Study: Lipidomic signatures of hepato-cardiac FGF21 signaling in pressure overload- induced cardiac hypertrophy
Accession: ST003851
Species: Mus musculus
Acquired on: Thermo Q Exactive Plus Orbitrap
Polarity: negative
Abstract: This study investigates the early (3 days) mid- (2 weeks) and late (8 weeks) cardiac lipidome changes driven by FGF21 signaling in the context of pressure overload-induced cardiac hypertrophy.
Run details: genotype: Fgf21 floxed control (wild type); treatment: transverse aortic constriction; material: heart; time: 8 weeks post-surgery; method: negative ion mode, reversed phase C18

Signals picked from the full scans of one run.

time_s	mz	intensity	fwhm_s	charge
370	211.849	1.0e5	9	-
370	248.826	1.0e5	10	-
370	330.857	1.0e5	10	-
370	205.877	9.5e4	9	-
370	201.879	9.1e4	9	-
370	198.863	8.2e4	9	-
370	229.009	7.1e4	21	-
370	338.858	6.9e4	8	-
370	209.880	5.8e4	7	-
371	209.849	1.5e5	28	-
371	179.856	1.1e5	9	-
371	219.113	1.0e5	18	-
371	212.997	9.2e4	13	-
371	1012.410	7.0e4	3	-
371	937.454	3.0e5	7	1
371	934.455	2.9e5	6	1
371	182.855	1.9e5	9	-
371	176.858	1.5e5	7	-
371	201.858	1.5e5	13	-
371	856.511	1.0e5	8	1
371	161.912	9.9e4	10	-
371	214.846	8.8e4	11	-
371	222.999	6.6e4	21	-
372	214.851	9.6e4	13	-
372	154.991	8.3e4	15	-
372	184.858	7.9e4	11	-
372	992.461	7.3e4	4	-
372	625.050	6.5e4	19	-
372	395.015	6.0e4	12	-
372	710.650	5.9e4	19	-
373	700.493	8.6e4	5	-
373	339.008	7.1e4	20	-
373	204.878	7.0e4	10	-
374	174.860	2.8e5	11	-
374	810.567	2.4e5	8	1
374	240.825	1.8e5	10	-
374	206.850	1.5e5	13	-
374	221.129	1.0e5	21	-
374	150.888	1.0e5	20	-
374	208.848	8.8e4	7	-
374	181.856	7.6e4	8	-
375	178.858	3.4e5	8	-
375	177.859	3.2e5	12	-
375	212.849	2.5e5	10	-
375	759.519	2.4e5	8	1
375	182.860	2.0e5	10	-
375	207.878	1.3e5	10	-
375	333.856	1.3e5	10	-
375	180.855	1.1e5	12	-
375	611.034	6.4e4	18	-
375	218.129	6.1e4	18	-
375	211.846	5.9e4	10	-
375	179.859	1.8e5	10	-
375	176.858	1.5e5	13	-
375	860.545	8.5e4	6	-
375	621.038	6.1e4	16	-
375	295.001	5.9e4	17	-
375	219.004	5.9e4	18	-
376	298.156	8.4e4	32	-
376	299.016	6.0e4	9	-
377	912.440	1.9e5	13	-
377	309.174	7.3e4	15	-
377	789.695	2.8e5	13	-
377	780.518	2.5e5	10	-
377	850.540	1.3e5	11	-
377	573.057	6.3e4	8	-
378	730.619	2.3e5	34	-
378	559.041	8.3e4	13	-
378	527.035	7.6e4	13	-
379	902.592	3.1e5	9	1
379	975.490	1.3e5	12	-
379	1061.430	9.0e4	5	-
379	413.026	7.0e4	15	-
380	200.997	1.0e5	25	-
380	171.019	8.5e4	11	-
380	331.022	6.6e4	8	-
381	761.818	9.8e4	5	-
381	255.233	1.3e5	9	-
381	976.491	8.0e4	8	-
382	830.496	1.5e5	12	-
382	423.008	8.2e4	6	-
382	631.042	7.4e4	13	-
382	723.050	7.3e4	8	-
383	807.537	1.3e5	8	-
384	878.429	3.8e5	8	1
384	860.439	3.2e5	6	-
384	830.573	2.1e5	9	-
384	816.532	2.0e5	8	1
384	773.581	1.3e5	3	-
384	293.179	1.1e5	4	-
384	197.002	8.7e4	6	-
384	911.437	2.9e5	15	-
384	910.438	1.9e5	12	-
384	843.551	1.5e5	6	-
384	726.646	8.7e4	12	-
384	611.034	8.2e4	6	-
384	445.032	7.9e4	10	-
384	551.033	7.0e4	33	-
384	395.035	6.1e4	5	-
385	806.535	2.5e5	11	-
